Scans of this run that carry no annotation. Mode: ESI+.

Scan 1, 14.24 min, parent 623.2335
160.830:3 230.000:2 253.246:2 337.213:19 339.355:7 490.470:2 491.301:3 493.226:2 509.227:2 511.229:23 529.305:3 530.333:2 535.302:5 539.070:4 555.245:3 559.483:5 561.352:6 562.681:3 563.463:8 565.712:4 567.300:100 571.227:4 579.354:4 587.413:4 593.040:3 604.480:10 605.596:15 606.481:4

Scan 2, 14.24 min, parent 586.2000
237.080:66 238.080:43 239.076:100 240.077:24 241.072:18 311.099:2 313.096:8 314.097:3 315.093:3

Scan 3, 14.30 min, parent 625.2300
210.766:42 267.916:24 331.037:31 338.384:23 340.374:27 363.038:21 387.120:63 401.254:22 455.392:40 481.023:24 495.228:26 500.265:35 501.525:20 513.333:24 525.362:27 557.370:27 565.127:22 566.556:42 567.542:29 568.436:25 569.249:27 571.751:26 584.162:33 606.516:91 607.545:48 608.366:41 612.780:37 615.962:100

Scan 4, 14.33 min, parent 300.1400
127.113:8 140.022:19 149.045:11 152.172:12 168.002:6 169.814:11 179.003:9 181.112:6 184.106:6 185.027:8 191.191:4 206.919:4 222.216:8 226.146:44 227.080:8 230.035:5 240.191:43 244.149:22 251.271:13 254.275:25 255.280:12 257.121:7 267.224:14 268.280:12 273.068:6 282.194:94 283.275:100 283.920:12

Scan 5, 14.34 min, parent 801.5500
105.982:4 184.074:100 185.077:5 197.064:3 219.175:100 258.000:3 267.796:3 322.213:3 427.241:3 445.048:3 490.460:3 562.765:3 801.545:15

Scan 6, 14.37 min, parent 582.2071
237.012:54 311.031:6 355.076:2 371.028:8 532.426:11 533.073:100

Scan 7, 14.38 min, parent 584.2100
237.080:100 238.080:31 239.076:51 311.099:6 312.100:2 313.096:7

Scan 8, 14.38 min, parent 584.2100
237.041:28 238.071:11 239.155:20 311.132:2 313.084:3 373.133:6 534.324:13 535.104:100

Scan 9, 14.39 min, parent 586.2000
237.080:71 238.080:41 239.076:100 240.078:23 241.073:13 311.097:2 312.098:2 313.096:9

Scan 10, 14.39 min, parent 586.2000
237.013:12 238.049:8 239.032:24 240.130:7 241.109:4 313.028:2 373.164:4 374.036:2 375.046:3 498.521:2 535.296:3 536.258:17 537.088:100 568.426:3

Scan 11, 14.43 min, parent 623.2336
142.940:6 157.077:9 170.964:8 185.110:6 199.134:8 201.211:7 239.160:8 293.124:7 313.197:65 337.161:33 339.184:8 367.132:15 487.151:7 511.304:9 533.491:10 543.551:7 549.298:10 562.319:8 563.210:11 564.552:9 565.396:35 567.225:100 576.812:23 587.358:9 604.490:18 605.402:35 606.283:11 614.997:15

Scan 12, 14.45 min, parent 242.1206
84.000:3 97.987:5 105.978:12 109.022:6 124.850:3 128.105:3 139.021:14 139.916:4 141.962:8 151.112:5 152.998:3 154.054:10 158.102:5 181.201:24 182.093:86 185.154:9 186.082:6 187.203:3 192.999:4 196.136:7 199.783:23 200.857:17 207.107:9 210.256:16 214.154:8 223.221:20 224.064:100 225.079:35

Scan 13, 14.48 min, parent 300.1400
123.021:5 137.059:16 148.090:4 177.197:2 184.999:5 210.049:3 230.193:6 243.099:5 249.255:3 251.078:14 254.264:38 255.130:4 265.112:7 266.135:8 272.306:8 282.174:61 283.047:100

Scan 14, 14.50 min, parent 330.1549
136.997:6 145.161:5 165.074:3 168.089:4 183.152:7 186.040:44 189.107:4 195.148:3 207.017:100 215.113:4 255.134:5 256.054:9 257.122:3 258.167:8 268.304:34 269.234:16 270.149:13 271.115:7 272.086:17 286.219:5 294.262:3 295.129:13 297.049:3 302.890:9 311.195:17 312.142:16 313.076:28 315.249:7

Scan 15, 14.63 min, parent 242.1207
110.983:2 113.070:2 121.095:2 128.119:4 140.058:5 142.171:7 155.959:2 157.072:2 164.168:3 167.117:3 182.001:100 183.031:23 185.086:6 198.137:5 200.965:8 204.189:9 207.178:6 214.218:7 224.092:77 225.142:31

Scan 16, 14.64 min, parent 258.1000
86.103:10 88.102:3 102.010:7 104.120:3 126.160:4 128.081:6 129.013:3 144.958:6 147.100:3 152.929:3 165.121:6 181.924:5 183.155:5 185.083:8 186.102:5 187.161:4 190.025:21 191.054:14 198.142:16 199.063:36 212.127:7 217.880:12 223.277:9 231.194:3 235.073:7 239.111:5 240.101:62 241.146:100

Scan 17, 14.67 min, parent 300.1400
125.841:8 129.146:5 147.090:7 153.072:12 167.162:25 173.067:31 174.098:7 184.954:14 191.020:8 193.168:13 200.105:20 212.035:8 214.920:3 234.137:7 237.103:10 240.178:10 243.125:3 253.030:30 254.244:58 256.188:9 257.997:9 259.169:8 263.993:7 264.892:5 266.242:11 272.182:3 282.072:42 282.996:100

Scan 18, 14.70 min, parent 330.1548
97.127:3 123.034:7 124.088:3 145.099:9 165.078:3 185.993:41 187.136:8 206.116:4 207.079:100 207.821:5 241.076:3 245.051:5 255.155:6 258.163:13 265.010:5 268.255:30 269.306:16 270.192:6 271.066:4 272.156:14 284.302:3 288.196:7 289.966:3 295.158:5 302.989:4 311.388:9 312.172:24 313.152:28

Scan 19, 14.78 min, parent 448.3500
84.046:3 85.025:35 86.123:9 99.040:20 100.029:5 140.187:4 141.053:60 142.038:28 148.906:12 150.046:8 166.953:15 168.058:7 289.067:22 290.086:31 307.135:65 308.117:100 429.247:4 430.331:9 431.218:4 432.091:2

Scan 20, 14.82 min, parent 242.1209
106.065:3 109.032:5 115.063:9 127.103:3 142.112:9 155.011:8 158.123:2 179.053:2 182.090:100 183.043:11 184.054:8 185.138:2 196.049:10 199.165:8 199.902:7 200.859:5 205.247:14 206.128:22 212.177:3 213.064:4 217.860:2 223.050:19 224.187:89 225.181:24

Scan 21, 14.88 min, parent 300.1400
113.996:5 125.089:6 127.075:2 149.000:2 169.100:10 175.087:5 184.030:2 198.062:10 199.000:5 211.049:2 218.120:5 225.167:3 240.842:6 255.139:4 259.059:3 282.258:69 283.217:100

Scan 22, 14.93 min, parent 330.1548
123.097:3 144.980:12 165.139:2 183.194:4 186.070:35 187.123:5 197.127:4 198.160:3 207.082:100 208.035:3 213.206:4 230.170:4 240.214:3 245.213:2 253.031:6 255.192:5 258.115:14 267.273:3 268.202:24 269.306:14 270.098:4 272.216:14 295.196:3 296.107:3 302.981:3 311.235:15 312.385:17 313.248:27

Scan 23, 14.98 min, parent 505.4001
148.943:9 179.072:5 191.095:5 235.118:4 281.080:8 282.022:7 283.007:12 301.132:4 327.084:6 329.352:6 331.325:4 357.383:5 362.251:11 363.296:4 371.313:9 391.262:6 415.412:4 417.176:5 421.095:6 445.285:6 447.304:6 449.400:6 464.166:7 469.361:11 487.453:65 488.301:7 495.697:5 497.037:100

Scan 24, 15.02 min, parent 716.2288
147.065:2 149.045:11 163.061:3 207.032:3 221.084:5 223.064:14 225.043:9 237.080:65 239.095:2 267.000:11 281.051:24 285.010:25 299.062:19 311.098:2 341.018:41 355.071:100 359.029:36 371.103:6 415.040:3 429.089:16

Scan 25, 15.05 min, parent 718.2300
149.045:22 184.074:18 223.065:22 225.045:12 237.080:100 238.080:28 239.077:38 267.000:12 281.052:21 282.051:11 283.049:19 285.009:29 286.010:12 287.007:17 299.061:18 300.063:8 301.058:16 341.017:33 342.018:21 343.017:39 355.070:90 356.070:53 357.068:95 359.029:37 360.029:23 361.026:42 429.089:12 431.086:21

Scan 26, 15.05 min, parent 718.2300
223.076:5 280.899:6 283.027:4 297.065:9 299.063:6 341.017:5 342.006:3 343.005:4 355.045:19 356.012:8 357.028:17 371.031:15 372.067:12 373.019:16 429.022:56 430.015:45 431.025:100 445.036:19 446.060:14 447.066:37 521.083:5 653.158:8 667.049:4 668.106:13 669.103:81 682.180:6 683.181:53 700.602:3

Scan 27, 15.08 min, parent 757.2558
184.069:28 185.195:20 305.209:21 385.273:17 411.267:20 435.345:19 461.408:18 493.016:36 502.745:32 542.218:21 569.554:19 573.401:20 585.629:19 601.556:20 627.569:29 633.512:24 641.526:26 654.419:37 695.973:42 697.433:100 698.685:39 709.447:37 720.979:22 729.812:19 738.076:21 738.774:77 739.538:86 740.681:35

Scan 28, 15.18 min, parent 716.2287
140.957:3 149.045:9 184.073:10 189.916:3 207.034:4 214.808:3 221.086:4 223.063:15 225.043:6 237.080:60 266.998:10 281.051:22 283.822:3 285.010:23 299.063:17 311.096:5 341.018:41 355.070:100 359.029:35 371.102:6 376.168:3 396.949:3 410.652:3 415.043:3 429.091:15 472.260:3 489.036:3 611.458:3

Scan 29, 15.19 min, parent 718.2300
184.048:14 280.957:12 300.947:7 342.912:7 355.062:35 356.041:8 357.084:21 371.039:20 372.078:19 373.058:15 428.962:71 429.969:58 430.954:100 444.976:27 445.999:13 446.960:37 521.056:8 652.449:7 653.095:18 657.410:7 658.556:12 668.116:17 669.022:78 681.853:15 683.044:93 699.418:15 700.522:23 701.360:8

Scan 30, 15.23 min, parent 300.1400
97.120:7 106.090:13 108.079:10 115.087:4 136.952:6 145.024:4 153.005:5 175.207:3 186.098:8 207.924:13 210.010:10 212.268:4 216.050:6 227.162:3 231.970:13 236.077:11 240.093:15 241.862:3 244.285:3 245.010:3 254.212:6 258.259:8 264.288:8 268.194:7 272.327:9 282.189:64 283.240:100 290.916:8

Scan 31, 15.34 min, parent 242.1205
97.096:4 98.028:7 112.028:4 121.114:8 144.165:5 167.124:4 169.812:3 180.216:6 182.034:100 183.136:16 188.943:10 195.189:17 205.171:2 206.145:11 208.095:19 209.154:8 210.142:18 223.199:6 224.258:64 233.265:4

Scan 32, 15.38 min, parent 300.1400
138.165:8 158.930:13 174.112:8 178.181:28 180.882:4 185.034:7 213.037:11 232.260:7 239.173:3 239.839:17 242.138:4 254.194:4 258.045:8 259.274:11 264.119:8 265.235:31 266.283:21 271.161:2 282.272:76 283.221:100

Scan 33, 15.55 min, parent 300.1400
81.115:5 97.005:3 108.119:6 114.098:10 122.020:3 125.011:10 138.084:8 140.130:3 144.108:4 154.109:13 170.000:7 179.145:5 181.232:11 186.097:4 189.195:4 207.111:8 215.973:15 226.112:17 237.260:30 239.269:4 240.084:6 241.010:10 244.144:3 247.256:17 259.034:6 272.232:9 282.207:62 283.261:100

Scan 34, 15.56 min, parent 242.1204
98.093:9 105.994:3 109.060:4 113.057:7 122.079:9 130.076:2 135.073:3 139.008:6 144.039:3 149.117:3 150.113:5 158.917:3 168.846:12 170.155:4 182.068:100 182.936:5 183.863:4 197.229:16 200.173:13 213.093:5 214.160:13 223.748:48 225.200:29 225.965:4 233.205:4

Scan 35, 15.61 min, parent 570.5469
120.976:6 123.047:6 135.024:9 137.112:6 144.136:3 149.038:6 151.162:4 153.087:4 158.149:4 163.132:3 165.084:2 207.154:5 225.136:45 253.160:2 254.257:23 271.188:11 272.274:100 328.292:12 371.203:7 429.241:3 430.130:11 431.133:4 458.213:6 496.540:13 513.365:8 514.227:48 552.301:7 553.351:20

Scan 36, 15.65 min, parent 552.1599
147.066:8 149.045:31 163.061:7 167.056:4 221.085:12 237.080:8 239.095:3 281.052:100 297.046:3 299.062:80 326.966:5 341.018:14 344.977:8 355.071:4 359.029:10 415.038:60 503.108:19

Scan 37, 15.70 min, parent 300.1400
99.095:7 121.109:7 122.992:10 135.087:4 155.000:7 158.190:18 167.967:8 172.168:5 197.875:3 199.015:5 200.238:21 226.027:8 237.215:9 241.022:6 242.093:5 257.228:9 265.314:4 281.119:3 282.180:100 283.102:89 283.784:4

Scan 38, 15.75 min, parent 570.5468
121.064:3 123.050:5 125.086:2 135.044:11 137.011:3 149.086:6 151.065:5 153.144:3 158.198:4 163.133:4 172.168:4 207.165:3 225.173:44 226.255:2 254.304:22 271.272:6 272.289:100 273.254:4 327.350:2 371.209:5 430.135:3 431.166:2 496.494:10 514.311:8 552.348:7 553.455:11

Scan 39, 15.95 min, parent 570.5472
121.052:4 123.074:6 125.015:3 134.964:11 136.996:6 144.062:3 149.076:6 151.082:4 153.013:4 158.113:4 163.120:3 172.164:3 207.184:5 225.148:48 253.290:2 254.274:22 271.272:6 272.279:100 283.306:2 328.312:13 371.297:3 496.504:16 514.471:2 552.177:2 553.404:6

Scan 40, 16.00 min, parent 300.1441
87.024:6 103.082:7 109.078:6 112.980:5 114.098:7 123.030:14 125.079:6 128.992:5 137.129:7 141.878:7 151.155:4 162.879:3 168.053:15 195.168:4 202.119:13 209.142:26 211.241:10 225.106:15 226.181:11 239.089:6 240.225:12 247.248:6 254.034:28 258.089:11 272.783:4 282.238:100 283.248:82 284.082:12

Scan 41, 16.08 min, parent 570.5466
121.014:4 123.027:7 135.091:9 137.123:3 149.117:5 151.113:4 152.966:3 158.181:4 163.179:2 172.170:3 207.255:4 225.194:48 254.281:20 272.332:100 273.323:2 283.275:2 328.359:13 496.537:12 514.504:3

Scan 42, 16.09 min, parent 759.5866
183.881:17 281.007:31 429.272:18 430.131:16 432.687:14 493.441:19 496.408:15 503.126:15 504.045:31 505.250:15 563.275:23 570.675:37 577.433:16 611.758:35 613.776:16 618.676:38 628.240:20 629.459:18 633.431:14 647.437:30 671.575:31 697.745:22 699.542:56 700.500:73 701.491:52 716.839:15 741.079:22 741.700:100

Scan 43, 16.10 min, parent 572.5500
120.982:6 122.985:8 125.010:5 134.988:13 135.985:8 136.985:8 137.996:4 149.054:8 150.035:5 151.055:5 153.001:5 158.186:5 172.115:5 207.146:5 208.121:4 225.113:50 226.141:37 254.220:22 255.240:25 272.207:94 273.230:100 274.225:11 328.259:10 329.276:15 497.449:19 498.458:4 515.461:6 555.370:4

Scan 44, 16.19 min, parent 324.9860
97.104:5 137.101:7 139.039:7 152.951:10 179.071:5 191.061:5 192.980:12 196.973:7 225.102:4 234.249:5 237.135:9 239.120:4 241.058:6 249.087:4 254.173:4 255.067:4 259.182:5 265.048:16 267.148:9 279.204:17 280.214:5 283.246:15 289.218:13 292.229:4 295.151:4 306.093:33 307.257:100 308.039:6

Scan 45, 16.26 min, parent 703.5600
184.021:100 185.024:29 186.004:12 684.602:5 685.505:16

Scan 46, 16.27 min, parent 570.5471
121.045:4 123.081:7 135.052:10 137.016:6 149.073:6 151.143:4 152.988:3 158.192:2 163.006:4 173.053:2 225.135:52 253.310:3 254.260:25 255.235:2 271.257:8 272.256:100 273.262:4 328.361:11 371.245:7 496.540:11 514.500:3 535.362:2 552.457:6 553.399:14

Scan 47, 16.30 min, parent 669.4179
172.166:14 339.357:16 357.759:15 499.240:88 555.301:100 652.079:16

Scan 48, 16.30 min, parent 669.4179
179.011:5 249.092:5 274.031:7 295.025:11 311.253:12 324.106:6 325.058:5 339.167:6 400.267:5 407.091:8 447.259:5 479.166:5 504.605:9 508.703:5 516.938:6 539.102:5 544.363:32 545.273:39 551.590:7 571.605:8 581.103:6 601.185:5 611.265:100 623.690:4 639.278:16 650.431:13 651.458:44 652.452:12

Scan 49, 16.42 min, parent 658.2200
163.060:6 237.079:100 238.080:28 239.076:41 311.098:5 313.095:4

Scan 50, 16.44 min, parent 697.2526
203.161:3 310.224:4 378.275:3 391.182:5 419.399:4 492.397:3 503.023:3 504.516:4 505.604:4 511.256:3 514.410:5 516.407:100 517.466:47 518.389:14 519.425:3 534.473:20 535.437:12 536.534:3 599.490:9 608.448:3 637.433:16 638.423:77 641.516:3 653.639:3 666.355:3 678.538:13 679.723:30 680.608:6

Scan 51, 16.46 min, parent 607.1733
147.066:4 149.045:20 163.061:100 167.056:3 181.071:21 207.032:6 221.085:11 223.027:3 225.043:18 237.080:61 239.095:3 241.038:5 281.051:29 297.045:4 299.062:24 311.098:26 341.018:6 355.070:5 359.028:5 385.118:5 415.038:3

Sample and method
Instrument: LTQ Velos ETD
Study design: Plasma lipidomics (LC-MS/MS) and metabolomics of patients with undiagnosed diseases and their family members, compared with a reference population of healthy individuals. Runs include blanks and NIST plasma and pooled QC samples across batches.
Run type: pooled QC
Method: LC-MS/MS lipidomics, positive mode
Dataset: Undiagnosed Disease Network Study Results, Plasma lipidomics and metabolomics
